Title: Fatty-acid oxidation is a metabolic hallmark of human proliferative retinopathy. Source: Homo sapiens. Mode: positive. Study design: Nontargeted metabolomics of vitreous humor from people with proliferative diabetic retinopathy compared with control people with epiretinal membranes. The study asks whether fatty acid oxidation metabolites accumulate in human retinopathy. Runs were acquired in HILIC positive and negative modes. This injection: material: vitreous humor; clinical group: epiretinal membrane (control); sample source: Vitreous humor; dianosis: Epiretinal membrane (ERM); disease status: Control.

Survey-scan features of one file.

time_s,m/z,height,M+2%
620,226.951,1.1e5,-
621,231.170,7.9e4,-
622,217.107,6.4e5,-
623,214.085,9.5e4,-
625,175.144,1.0e6,-
626,198.124,3.6e5,-
626,220.106,2.2e5,-
631,280.092,9.3e5,-
631,104.107,8.9e5,-
631,296.066,1.2e5,-
631,113.107,3.6e5,-
638,217.107,6.8e5,-
638,214.084,1.0e5,-
638,170.092,5.8e5,-
647,260.197,7.7e4,-
647,159.149,1.1e5,-
649,214.084,9.5e4,-
655,214.085,8.9e4,-
655,214.085,1.0e5,-
657,246.181,1.3e5,-
659,214.095,1.1e5,-
664,217.107,6.8e5,-
665,205.155,5.1e5,-
665,214.085,8.2e4,-
671,214.085,1.1e5,-
672,141.000,8.6e5,-
672,214.084,9.2e4,-
677,217.107,6.7e5,-
678,129.102,3.7e5,-
679,182.985,7.1e5,-
680,217.107,6.7e5,-
682,214.084,1.1e5,-
685,130.086,1.9e5,-
686,214.085,1.0e5,-
687,217.107,7.1e5,-
687,149.023,6.9e5,-
692,141.000,9.3e5,-
697,217.107,6.5e5,-
701,214.084,9.5e4,-
701,217.107,6.1e5,-
702,179.128,2.2e5,-
702,357.250,9.3e4,-
703,141.000,9.4e5,-
703,217.107,7.0e5,-
703,149.023,6.9e5,-
703,84.960,4.3e5,-
705,149.023,5.7e5,-
708,217.107,6.5e5,-
708,214.085,8.9e4,-
708,141.959,8.4e5,-
710,149.023,6.2e5,-
711,114.091,6.4e5,-
711,214.085,9.7e4,-
714,214.085,7.9e4,-
714,184.073,1.4e5,-
718,217.107,6.5e5,-
718,214.084,1.1e5,-
723,141.000,9.6e5,-
725,216.085,6.6e5,-
725,214.085,1.1e5,-
726,149.023,6.4e5,-
726,217.107,6.4e5,-
727,173.081,9.5e4,-
731,217.107,6.3e5,-
731,214.085,9.7e4,-
734,141.000,9.0e5,-
734,214.084,9.3e4,-
734,141.959,9.6e5,-
739,217.107,6.5e5,-
740,141.959,1.0e6,-
740,214.096,8.6e4,-
742,217.107,6.6e5,-
743,214.084,9.1e4,-
746,217.107,6.7e5,-
750,217.107,6.8e5,-
753,214.084,1.2e5,-
756,141.959,1.2e6,-
764,195.102,1.8e5,-
767,149.023,7.5e5,-
767,217.107,6.9e5,-
772,217.107,6.6e5,-
773,214.085,9.4e4,-
777,217.107,6.8e5,-
781,149.023,7.4e5,-
781,214.084,9.7e4,-
784,141.000,9.8e5,-
784,214.085,1.0e5,-
787,214.084,1.1e5,-
790,114.091,6.6e5,-
794,125.986,1.3e6,-
795,217.107,7.2e5,-
795,149.023,6.7e5,-
798,125.986,1.2e6,-
799,214.084,1.1e5,-
801,217.107,6.3e5,-
805,217.107,6.8e5,-
810,141.000,9.1e5,-
811,125.986,1.2e6,-
813,217.107,6.1e5,-
813,214.085,1.2e5,-
814,173.081,1.1e5,-
814,125.986,1.2e6,-
815,129.102,9.2e4,-
815,149.023,6.8e5,-
816,125.986,1.2e6,-
816,84.960,3.7e5,-
817,214.094,9.6e4,-
818,214.084,9.5e4,-
821,125.986,1.3e6,-
822,141.000,9.5e5,-
822,217.107,6.5e5,-
827,217.107,6.5e5,-
828,125.986,1.2e6,-
828,214.084,1.2e5,-
829,84.960,3.6e5,-
829,195.102,2.1e5,-
833,125.986,1.2e6,-
835,141.000,1.0e6,-
836,214.085,9.8e4,-
836,173.081,9.1e4,-
838,125.986,1.2e6,-
842,217.107,6.7e5,-
843,125.986,1.2e6,-
843,141.000,9.6e5,-
846,125.986,1.2e6,-
846,214.085,9.0e4,-
846,144.982,8.5e5,-
851,149.023,7.2e5,-
851,173.081,1.1e5,-
852,214.084,1.1e5,-
852,125.986,1.2e6,-
855,149.023,6.3e5,-
855,214.094,1.1e5,-
857,214.084,1.0e5,-
858,217.107,6.3e5,-
860,125.986,1.2e6,-
862,125.986,1.2e6,-
863,216.085,7.5e5,-
863,149.023,6.4e5,-
863,217.107,6.3e5,-
866,217.107,6.6e5,-
866,173.081,9.6e4,-
869,214.084,1.1e5,-
872,125.986,1.2e6,-
875,141.000,9.7e5,-
875,214.084,1.1e5,-
879,173.081,9.8e4,-
880,217.107,6.5e5,-
881,149.023,6.4e5,-
882,125.986,1.2e6,-
883,214.085,1.0e5,-
883,217.107,6.5e5,-
884,214.084,9.6e4,-
887,149.023,6.6e5,-
888,217.107,6.5e5,-
890,217.107,6.1e5,-
893,214.084,1.1e5,-
897,217.107,6.3e5,-
898,214.084,9.9e4,-
899,125.986,1.2e6,-
899,173.081,8.8e4,-
901,217.107,6.1e5,-
904,214.095,1.3e5,-
904,217.107,6.6e5,-
905,149.023,6.5e5,-
905,214.084,9.8e4,-
908,173.081,1.0e5,-
909,84.960,3.5e5,-
910,125.986,1.2e6,-
911,214.095,1.1e5,-
913,141.000,1.1e6,-
913,217.107,7.4e5,-
913,149.023,7.2e5,-
913,173.081,9.2e4,-
915,195.123,2.0e5,-
916,214.084,1.3e5,-
918,173.081,9.3e4,-
921,125.986,1.2e6,-
924,217.107,6.3e5,-
924,149.023,6.5e5,-
927,214.084,9.5e4,-
929,217.107,7.6e5,-
929,159.969,3.7e5,-
930,149.023,6.8e5,-
930,173.081,1.0e5,-
930,214.084,9.2e4,-
934,217.107,6.4e5,-
935,125.986,1.2e6,-
937,141.000,9.5e5,-
938,217.107,6.3e5,-
939,214.085,1.0e5,-
941,217.107,6.5e5,-
941,149.023,6.1e5,-
942,125.986,1.2e6,-
945,125.986,1.2e6,-
946,149.023,6.2e5,-
948,217.107,7.3e5,-
948,149.023,6.8e5,-
948,84.960,3.6e5,-
951,217.107,6.5e5,-
954,97.969,9.4e4,-
954,125.986,1.2e6,-
